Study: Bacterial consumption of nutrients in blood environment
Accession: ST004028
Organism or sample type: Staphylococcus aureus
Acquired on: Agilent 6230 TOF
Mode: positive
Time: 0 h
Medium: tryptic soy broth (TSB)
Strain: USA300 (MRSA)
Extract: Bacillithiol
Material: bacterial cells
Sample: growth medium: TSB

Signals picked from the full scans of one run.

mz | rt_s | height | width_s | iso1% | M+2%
141.091 | 319 | 1.2e4 | 71 | - | -
318.237 | 320 | 9.8e3 | 32 | - | -
430.166 | 320 | 7.9e3 | 61 | - | -
705.273 | 320 | 7.3e3 | 87 | - | -
197.122 | 321 | 2.1e4 | 4 | - | -
293.168 | 321 | 1.1e4 | 13 | - | -
434.329 | 321 | 7.6e3 | 9 | - | -
78.090 | 322 | 3.5e4 | 140 | - | -
130.084 | 322 | 1.2e4 | 28 | - | -
132.102 | 323 | 8.8e3 | 7 | - | -
221.122 | 323 | 8.8e3 | 70 | - | -
684.257 | 323 | 8.3e3 | 9 | - | -
263.180 | 323 | 8.0e3 | 12 | - | -
689.215 | 324 | 1.7e4 | 13 | - | -
882.370 | 324 | 7.9e3 | 9 | - | -
368.429 | 325 | 1.3e4 | 54 | - | -
408.365 | 325 | 1.1e4 | 31 | - | -
512.440 | 325 | 9.8e3 | 16 | - | -
286.263 | 325 | 7.3e3 | 14 | - | -
197.118 | 326 | 2.0e4 | 10 | - | -
108.042 | 326 | 1.6e4 | 98 | - | -
408.314 | 326 | 1.5e4 | 31 | - | -
341.266 | 326 | 1.4e4 | 58 | - | -
110.061 | 326 | 1.2e4 | 122 | - | -
575.425 | 326 | 8.9e3 | 9 | - | -
311.258 | 326 | 7.0e3 | 15 | - | -
295.156 | 327 | 1.7e4 | 134 | - | -
541.245 | 327 | 1.3e4 | 15 | - | -
295.207 | 327 | 1.2e4 | 64 | - | -
149.019 | 327 | 1.0e4 | 60 | - | -
197.155 | 327 | 9.6e3 | 10 | - | -
300.215 | 327 | 9.2e3 | 9 | - | -
158.966 | 327 | 9.0e3 | 77 | - | -
329.292 | 327 | 7.1e3 | 11 | - | -
351.195 | 327 | 7.1e3 | 60 | - | -
431.174 | 327 | 6.9e3 | 19 | - | -
539.383 | 328 | 1.5e4 | 83 | - | -
458.375 | 328 | 1.3e4 | 73 | - | -
352.248 | 328 | 7.6e3 | 6 | - | -
452.396 | 328 | 6.9e3 | 6 | - | -
90.976 | 329 | 2.6e4 | 63 | - | -
331.036 | 329 | 7.5e3 | 6 | - | -
293.174 | 330 | 1.0e4 | 28 | - | -
430.320 | 330 | 7.6e3 | 6 | - | -
484.433 | 331 | 1.4e4 | 29 | 43 | -
478.311 | 331 | 1.4e4 | 38 | - | -
407.337 | 331 | 1.0e4 | 40 | - | -
296.159 | 331 | 7.3e3 | 8 | - | -
309.054 | 332 | 3.5e4 | 22 | 15 | -
282.125 | 332 | 3.3e4 | 15 | - | -
228.192 | 332 | 7.9e3 | 11 | - | -
423.239 | 332 | 7.8e3 | 25 | - | -
224.187 | 332 | 7.2e3 | 9 | - | -
369.293 | 333 | 1.1e4 | 10 | - | -
540.443 | 333 | 8.0e3 | 8 | - | -
488.359 | 333 | 7.7e3 | 13 | - | -
283.132 | 333 | 7.2e3 | 8 | - | -
369.246 | 334 | 1.4e4 | 10 | - | -
527.436 | 334 | 7.2e3 | 8 | - | -
702.536 | 334 | 7.1e3 | 25 | - | -
230.250 | 336 | 1.9e4 | 25 | - | -
202.218 | 336 | 9.2e3 | 97 | - | -
307.097 | 336 | 9.1e3 | 20 | - | -
441.245 | 336 | 8.4e3 | 14 | - | -
556.288 | 336 | 8.1e3 | 21 | - | -
427.245 | 336 | 8.1e3 | 10 | - | -
548.361 | 337 | 2.4e4 | 13 | 58 | -
280.144 | 337 | 1.4e4 | 92 | - | -
466.334 | 337 | 8.2e3 | 40 | - | -
472.301 | 338 | 2.4e4 | 27 | - | -
212.147 | 338 | 9.2e3 | 35 | - | -
508.036 | 338 | 8.9e3 | 20 | - | -
537.871 | 338 | 8.1e3 | 9 | - | -
427.223 | 338 | 7.5e3 | 14 | - | -
342.272 | 339 | 2.2e4 | 30 | - | -
1073.717 | 339 | 1.4e4 | 11 | 61 | -
288.292 | 339 | 1.3e4 | 35 | - | -
402.352 | 339 | 1.0e4 | 5 | - | -
222.124 | 339 | 8.4e3 | 11 | - | -
247.133 | 340 | 1.1e4 | 38 | - | -
512.419 | 340 | 1.1e4 | 81 | - | -
685.037 | 340 | 8.8e3 | 17 | - | -
388.262 | 340 | 7.8e3 | 14 | - | -
565.364 | 340 | 7.1e3 | 65 | - | -
882.339 | 340 | 7.0e3 | 11 | - | -
204.128 | 340 | 7.0e3 | 12 | - | -
312.228 | 340 | 6.9e3 | 7 | - | -
617.096 | 341 | 1.7e4 | 18 | - | -
272.260 | 341 | 1.5e4 | 27 | - | -
341.263 | 341 | 1.2e4 | 27 | - | -
859.186 | 341 | 9.8e3 | 14 | - | -
903.150 | 341 | 8.1e3 | 11 | - | -
422.304 | 341 | 8.1e3 | 28 | - | -
1001.609 | 341 | 7.2e3 | 15 | - | -
816.076 | 341 | 6.9e3 | 16 | - | -
529.168 | 342 | 2.5e4 | 14 | - | -
483.284 | 342 | 1.4e4 | 178 | - | -
639.075 | 342 | 1.4e4 | 18 | - | -
424.358 | 342 | 1.2e4 | 9 | - | -
280.187 | 342 | 9.7e3 | 78 | - | -
263.166 | 342 | 8.1e3 | 5 | - | -
528.409 | 342 | 7.7e3 | 5 | - | -
611.629 | 342 | 7.5e3 | 46 | - | -
451.308 | 342 | 7.3e3 | 28 | - | -
573.131 | 343 | 3.5e4 | 17 | 25 | 16
551.149 | 343 | 3.3e4 | 16 | 26 | -
595.112 | 343 | 2.0e4 | 18 | - | -
168.117 | 343 | 1.7e4 | 16 | - | -
881.165 | 343 | 1.1e4 | 17 | - | -
794.093 | 343 | 9.8e3 | 16 | - | -
407.333 | 343 | 8.9e3 | 12 | - | -
565.539 | 343 | 8.8e3 | 14 | - | -
268.104 | 343 | 8.1e3 | 15 | - | -
442.091 | 344 | 3.5e4 | 18 | 17 | -
426.216 | 344 | 2.7e4 | 159 | - | -
252.115 | 344 | 2.3e4 | 14 | - | -
288.076 | 344 | 1.6e4 | 18 | - | -
663.055 | 344 | 1.3e4 | 18 | - | -
300.211 | 344 | 1.0e4 | 28 | - | -
238.100 | 344 | 7.1e3 | 20 | - | -
200.239 | 344 | 6.9e3 | 13 | - | -
641.073 | 345 | 1.5e4 | 17 | - | -
286.272 | 345 | 1.4e4 | 31 | - | -
74.057 | 345 | 1.3e4 | 18 | - | -
188.079 | 345 | 9.6e3 | 11 | - | -
441.253 | 345 | 8.5e3 | 7 | - | -
702.537 | 345 | 8.2e3 | 41 | - | -
434.307 | 345 | 7.3e3 | 27 | - | -
116.037 | 346 | 2.7e4 | 13 | - | -
486.059 | 346 | 2.3e4 | 20 | - | -
274.277 | 346 | 1.8e4 | 17 | - | -
176.081 | 346 | 1.6e4 | 19 | - | -
369.257 | 346 | 1.4e4 | 9 | - | -
587.280 | 346 | 1.0e4 | 133 | - | -
296.146 | 346 | 8.9e3 | 12 | - | -
422.232 | 347 | 1.7e4 | 63 | - | -
549.083 | 347 | 7.9e3 | 63 | - | -
870.575 | 348 | 1.4e4 | 21 | 47 | -
193.096 | 348 | 1.1e4 | 22 | - | -
846.569 | 348 | 8.2e3 | 12 | - | -
510.034 | 349 | 2.0e4 | 10 | - | -
532.016 | 349 | 1.3e4 | 10 | - | -
136.059 | 349 | 1.2e4 | 15 | - | -
441.246 | 349 | 8.9e3 | 22 | - | -
355.012 | 350 | 3.1e4 | 18 | - | -
219.042 | 350 | 1.7e4 | 19 | - | -
80.048 | 350 | 1.3e4 | 104 | - | -
468.393 | 350 | 1.2e4 | 78 | - | -
553.998 | 350 | 1.1e4 | 8 | - | -
709.015 | 350 | 7.8e3 | 4 | - | -
418.372 | 350 | 7.3e3 | 22 | - | -
574.291 | 351 | 1.8e4 | 21 | 38 | -
202.215 | 351 | 1.4e4 | 22 | - | -
236.061 | 351 | 7.9e3 | 7 | - | -
524.050 | 352 | 1.6e4 | 5 | - | -
546.031 | 352 | 1.3e4 | 4 | - | -
183.088 | 352 | 1.0e4 | 32 | - | -
540.442 | 352 | 9.0e3 | 38 | - | -
347.048 | 353 | 2.8e4 | 7 | - | -
369.030 | 353 | 2.4e4 | 8 | - | -
689.215 | 353 | 1.9e4 | 14 | 33 | -
318.234 | 353 | 9.0e3 | 7 | - | -
497.272 | 353 | 7.1e3 | 41 | - | -
538.064 | 354 | 2.0e4 | 8 | - | -
560.047 | 354 | 1.7e4 | 7 | - | -
542.217 | 354 | 1.1e4 | 46 | - | -
407.337 | 354 | 9.6e3 | 16 | - | -
248.069 | 354 | 9.3e3 | 16 | - | -
408.313 | 355 | 1.5e4 | 11 | - | -
408.366 | 355 | 1.2e4 | 11 | - | -
582.028 | 355 | 1.1e4 | 6 | - | -
751.062 | 355 | 8.4e3 | 4 | - | -
352.244 | 355 | 7.7e3 | 17 | - | -
349.176 | 357 | 1.0e4 | 24 | - | -
228.197 | 357 | 7.9e3 | 11 | - | -
445.363 | 357 | 7.9e3 | 9 | - | -
575.443 | 357 | 7.7e3 | 14 | - | -
282.129 | 357 | 6.9e3 | 12 | - | -
450.307 | 358 | 8.0e3 | 8 | - | -
386.286 | 358 | 6.9e3 | 21 | - | -
553.376 | 359 | 2.4e4 | 150 | 46 | -
116.066 | 359 | 9.7e3 | 6 | - | -
422.301 | 359 | 8.6e3 | 15 | - | -
318.227 | 359 | 8.3e3 | 10 | - | -
246.128 | 360 | 3.5e4 | 27 | - | -
539.381 | 360 | 1.4e4 | 9 | - | -
168.125 | 360 | 1.3e4 | 40 | - | -
187.227 | 361 | 9.2e3 | 296 | - | -
218.146 | 361 | 8.0e3 | 7 | - | -
319.240 | 361 | 7.8e3 | 11 | - | -
248.239 | 361 | 7.1e3 | 17 | - | -
340.231 | 361 | 7.1e3 | 19 | - | -
408.332 | 362 | 1.3e4 | 8 | - | -
344.241 | 362 | 1.3e4 | 24 | - | -
133.032 | 362 | 1.0e4 | 16 | - | -
286.256 | 362 | 7.4e3 | 5 | - | -
574.462 | 363 | 7.8e3 | 39 | - | -
104.057 | 364 | 1.3e4 | 16 | - | -
794.560 | 364 | 1.1e4 | 15 | - | -
202.181 | 364 | 1.0e4 | 14 | - | -
388.264 | 364 | 8.7e3 | 97 | - | -
452.385 | 364 | 8.2e3 | 9 | - | -
451.280 | 364 | 8.1e3 | 6 | - | -
280.184 | 364 | 7.9e3 | 9 | - | -
591.409 | 364 | 7.9e3 | 8 | - | -
279.195 | 364 | 7.8e3 | 6 | - | -
450.301 | 364 | 7.4e3 | 13 | - | -
598.286 | 364 | 7.1e3 | 12 | - | -
339.209 | 365 | 1.8e4 | 59 | - | -
524.382 | 365 | 1.1e4 | 153 | - | -
538.539 | 365 | 9.8e3 | 33 | - | -
212.145 | 365 | 9.7e3 | 19 | - | -
318.240 | 365 | 8.0e3 | 10 | - | -
795.545 | 365 | 7.9e3 | 18 | - | -
598.295 | 365 | 7.6e3 | 12 | - | -
646.510 | 366 | 2.4e4 | 12 | - | -
192.162 | 366 | 2.3e4 | 20 | - | -
590.413 | 366 | 1.6e4 | 15 | - | -
492.276 | 366 | 1.6e4 | 10 | - | -
245.189 | 366 | 1.5e4 | 15 | - | -
541.091 | 366 | 1.3e4 | 14 | - | -
480.236 | 366 | 8.6e3 | 7 | - | -
514.274 | 366 | 8.6e3 | 7 | - | -
116.064 | 366 | 8.5e3 | 12 | - | -
418.267 | 366 | 8.5e3 | 36 | - | -
460.303 | 366 | 7.2e3 | 32 | - | -
950.532 | 366 | 6.9e3 | 20 | - | -
294.158 | 367 | 2.9e4 | 5 | - | -
339.083 | 367 | 2.9e4 | 20 | - | -
172.120 | 367 | 1.9e4 | 37 | - | -
355.123 | 367 | 1.8e4 | 38 | - | -
228.098 | 367 | 1.6e4 | 5 | - | -
743.095 | 367 | 1.5e4 | 17 | - | -
362.067 | 367 | 1.4e4 | 21 | - | -
721.114 | 367 | 1.4e4 | 12 | - | -
498.252 | 367 | 1.4e4 | 14 | - | -
530.098 | 367 | 1.4e4 | 12 | - | -
614.613 | 367 | 1.3e4 | 12 | - | -
662.470 | 367 | 1.2e4 | 7 | - | -
732.105 | 367 | 1.1e4 | 12 | 55 | -
69.066 | 367 | 1.0e4 | 7 | - | -
220.157 | 367 | 8.1e3 | 16 | - | -
188.018 | 367 | 7.7e3 | 4 | - | -
515.444 | 367 | 7.2e3 | 6 | - | -
360.228 | 367 | 7.0e3 | 27 | - | -
233.055 | 368 | 2.9e4 | 23 | - | -
884.586 | 368 | 2.5e4 | 22 | 54 | -
211.075 | 368 | 1.8e4 | 9 | - | -
606.361 | 368 | 1.3e4 | 11 | - | -
322.193 | 368 | 1.3e4 | 9 | - | -
296.138 | 368 | 1.2e4 | 5 | - | -
810.519 | 368 | 9.5e3 | 6 | - | -
710.124 | 368 | 8.3e3 | 11 | - | -
505.314 | 368 | 7.8e3 | 9 | - | -
582.416 | 368 | 7.4e3 | 59 | - | -
449.258 | 368 | 7.2e3 | 17 | - | -
306.118 | 369 | 3.2e4 | 10 | - | -
56.049 | 369 | 1.8e4 | 17 | - | -
625.607 | 369 | 1.6e4 | 14 | 49 | -
636.598 | 369 | 1.5e4 | 17 | 47 | -
219.121 | 369 | 1.3e4 | 16 | - | -
513.273 | 369 | 1.1e4 | 20 | - | -
376.230 | 369 | 8.1e3 | 10 | - | -
250.072 | 370 | 1.3e4 | 23 | - | -
816.626 | 370 | 9.9e3 | 22 | - | -
224.116 | 370 | 9.7e3 | 11 | - | -
238.110 | 371 | 2.6e4 | 16 | - | -
334.188 | 371 | 1.2e4 | 10 | - | -
286.266 | 371 | 7.9e3 | 9 | - | -
374.227 | 372 | 2.1e4 | 20 | - | -
491.291 | 372 | 1.5e4 | 21 | - | -
846.570 | 372 | 9.1e3 | 10 | - | -
416.238 | 373 | 2.0e4 | 7 | - | -
210.113 | 373 | 1.4e4 | 22 | - | -
481.273 | 373 | 9.9e3 | 22 | - | -
596.043 | 374 | 2.8e4 | 23 | - | -
474.279 | 374 | 2.3e4 | 21 | - | -
765.076 | 374 | 2.3e4 | 23 | 27 | -
528.414 | 374 | 9.0e3 | 50 | - | -
329.272 | 374 | 7.0e3 | 10 | - | -
787.059 | 375 | 1.4e4 | 23 | - | -
475.275 | 375 | 9.0e3 | 4 | - | -
497.268 | 375 | 8.2e3 | 12 | - | -
540.213 | 376 | 1.7e4 | 114 | - | -
182.192 | 376 | 1.5e4 | 37 | - | -
589.460 | 376 | 1.2e4 | 20 | - | -
598.278 | 376 | 7.1e3 | 10 | - | -
450.310 | 376 | 7.0e3 | 16 | - | -
189.204 | 377 | 1.1e4 | 10 | - | -
300.212 | 377 | 1.0e4 | 31 | - | -
197.154 | 377 | 9.0e3 | 11 | - | -
263.181 | 377 | 7.6e3 | 9 | - | -
488.357 | 377 | 7.4e3 | 15 | - | -
424.367 | 378 | 1.2e4 | 13 | - | -
286.271 | 378 | 9.0e3 | 17 | - | -
312.233 | 378 | 8.8e3 | 6 | - | -
352.246 | 378 | 8.0e3 | 10 | - | -
388.268 | 378 | 6.9e3 | 13 | - | -
172.189 | 379 | 2.6e4 | 25 | - | -
249.986 | 379 | 1.2e4 | 11 | - | -
271.968 | 379 | 8.9e3 | 6 | - | -
239.228 | 380 | 3.4e4 | 20 | - | -
452.232 | 380 | 2.3e4 | 9 | - | -
187.145 | 380 | 2.1e4 | 23 | - | -
369.247 | 380 | 2.1e4 | 11 | - | -
295.290 | 380 | 1.9e4 | 14 | - | -
453.216 | 380 | 1.5e4 | 313 | - | -
444.341 | 380 | 1.3e4 | 43 | - | -
265.097 | 380 | 1.3e4 | 10 | - | -
293.173 | 380 | 1.0e4 | 8 | - | -
163.002 | 380 | 9.0e3 | 26 | - | -
235.141 | 380 | 8.6e3 | 19 | - | -
279.216 | 380 | 8.4e3 | 23 | - | -
400.308 | 381 | 1.4e4 | 17 | - | -
260.261 | 381 | 8.8e3 | 20 | - | -
180.018 | 381 | 8.3e3 | 21 | - | -
542.223 | 381 | 8.1e3 | 9 | - | -
881.278 | 382 | 1.6e4 | 31 | - | -
400.315 | 382 | 1.4e4 | 13 | - | -
478.303 | 382 | 1.4e4 | 29 | 51 | -
80.947 | 383 | 1.7e4 | 27 | - | -
369.291 | 383 | 1.3e4 | 11 | - | -
565.530 | 383 | 1.1e4 | 21 | - | -
397.228 | 383 | 1.1e4 | 182 | - | -
121.974 | 383 | 8.8e3 | 25 | - | -
312.228 | 383 | 8.3e3 | 12 | - | -
825.217 | 384 | 3.5e4 | 316 | 41 | -
256.177 | 384 | 2.7e4 | 112 | - | -
197.120 | 384 | 1.9e4 | 28 | - | -
824.224 | 384 | 1.7e4 | 318 | - | -
881.359 | 384 | 1.5e4 | 31 | - | -
374.300 | 384 | 7.4e3 | 11 | - | -
257.174 | 384 | 7.3e3 | 10 | - | -
311.174 | 384 | 7.1e3 | 19 | - | -
73.077 | 385 | 2.0e4 | 19 | - | -
408.314 | 385 | 1.9e4 | 12 | - | -
879.282 | 385 | 1.6e4 | 318 | 50 | -
250.180 | 385 | 1.6e4 | 23 | - | -
108.079 | 385 | 1.5e4 | 152 | - | -
588.546 | 385 | 1.1e4 | 22 | - | -
185.160 | 385 | 8.4e3 | 15 | - | -
98.073 | 385 | 8.0e3 | 17 | - | -
55.053 | 386 | 2.6e4 | 15 | - | -
539.393 | 386 | 2.1e4 | 24 | - | -
341.263 | 386 | 1.5e4 | 23 | - | -
352.248 | 386 | 9.8e3 | 12 | - | -
311.163 | 386 | 8.3e3 | 13 | - | -
481.285 | 386 | 8.1e3 | 19 | - | -
273.188 | 387 | 3.0e4 | 21 | - | -
133.132 | 387 | 1.6e4 | 13 | - | -
295.207 | 387 | 1.2e4 | 28 | - | -
430.165 | 387 | 1.1e4 | 17 | - | -
422.299 | 387 | 9.3e3 | 15 | - | -
497.250 | 387 | 8.8e3 | 10 | - | -
334.241 | 387 | 7.7e3 | 5 | - | -
527.432 | 387 | 7.4e3 | 33 | - | -
381.202 | 387 | 7.3e3 | 16 | - | -
351.192 | 387 | 6.9e3 | 14 | - | -
175.075 | 388 | 3.2e4 | 15 | - | -
587.551 | 388 | 2.0e4 | 28 | - | -
183.094 | 388 | 1.9e4 | 19 | - | -
408.363 | 388 | 1.3e4 | 12 | - | -
827.214 | 388 | 1.2e4 | 315 | - | -
322.197 | 388 | 1.2e4 | 23 | - | -
389.140 | 388 | 9.7e3 | 17 | - | -
134.079 | 388 | 7.8e3 | 7 | - | -
408.323 | 389 | 2.0e4 | 14 | - | -
280.095 | 389 | 1.7e4 | 4 | - | -
169.088 | 389 | 1.3e4 | 24 | - | -
356.288 | 389 | 1.0e4 | 21 | - | -
441.263 | 389 | 7.5e3 | 13 | - | -
295.155 | 390 | 1.4e4 | 28 | - | -
619.431 | 390 | 1.3e4 | 25 | - | -
507.225 | 390 | 1.1e4 | 314 | - | -
349.184 | 390 | 1.1e4 | 32 | - | -
339.202 | 390 | 1.1e4 | 8 | - | -
327.210 | 390 | 9.0e3 | 19 | - | -
320.255 | 390 | 8.9e3 | 18 | - | -
882.365 | 390 | 7.2e3 | 5 | - | -
164.090 | 391 | 2.9e4 | 29 | - | -
416.049 | 391 | 2.5e4 | 27 | - | -
196.123 | 391 | 1.3e4 | 6 | - | -
293.169 | 391 | 1.1e4 | 13 | - | -
376.318 | 391 | 7.2e3 | 16 | - | -
334.236 | 391 | 7.1e3 | 4 | - | -
403.210 | 391 | 7.1e3 | 25 | - | -
152.071 | 392 | 2.3e4 | 35 | - | -
407.336 | 392 | 1.7e4 | 26 | - | -
190.135 | 392 | 1.6e4 | 9 | - | -
341.256 | 392 | 1.3e4 | 12 | - | -
279.151 | 392 | 1.0e4 | 11 | - | -
522.318 | 392 | 9.1e3 | 23 | - | -
202.216 | 392 | 8.5e3 | 32 | - | -
447.175 | 392 | 6.9e3 | 15 | - | -
211.074 | 393 | 1.8e4 | 11 | - | -
175.120 | 393 | 1.5e4 | 14 | - | -
413.309 | 393 | 1.3e4 | 27 | - | -
243.132 | 393 | 1.2e4 | 10 | - | -
490.227 | 393 | 1.2e4 | 57 | - | -
658.515 | 393 | 1.0e4 | 58 | - | -
